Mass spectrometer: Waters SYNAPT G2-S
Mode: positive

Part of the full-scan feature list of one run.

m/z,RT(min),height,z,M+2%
168.0927,4.26,1.0e4,-,-
463.0166,4.26,8.9e3,1,-
556.3398,4.26,8.0e3,1,-
431.2396,4.26,4.2e3,-,-
463.0788,4.26,2.5e3,-,-
282.1929,4.26,2.2e3,-,-
244.1771,4.26,2.2e3,-,-
409.2222,4.26,2.2e3,-,-
203.0845,4.26,1.9e3,-,-
275.1789,4.26,1.7e3,-,-
250.1104,4.26,1.6e3,-,-
255.1738,4.34,1.0e4,1,-
337.3283,4.34,8.9e3,-,-
463.0445,4.34,8.0e3,-,-
462.8592,4.34,8.0e3,-,-
462.9345,4.34,7.4e3,-,-
463.1068,4.34,7.3e3,-,-
463.0244,4.34,7.1e3,1,-
445.2579,4.34,4.3e3,-,-
464.1086,4.34,3.7e3,-,-
250.1680,4.34,3.2e3,-,-
164.0612,4.34,2.8e3,-,-
463.7753,4.34,2.6e3,-,-
260.0947,4.34,2.6e3,-,-
151.0539,4.34,2.5e3,-,-
463.7465,4.34,2.4e3,-,-
220.1234,4.34,2.2e3,-,-
434.2339,4.34,1.8e3,-,-
407.2062,4.34,1.6e3,-,-
463.1849,4.41,9.2e3,-,-
462.9793,4.41,5.7e3,-,-
462.8383,4.41,4.5e3,-,-
462.7042,4.41,4.2e3,3,-
462.1624,4.41,3.3e3,-,-
463.7617,4.41,2.9e3,-,-
247.1472,4.41,2.3e3,-,-
173.0961,4.41,1.6e3,-,-
120.0193,4.49,3.7e3,-,-
462.5130,4.49,3.0e3,-,-
462.6558,4.49,2.7e3,3,-
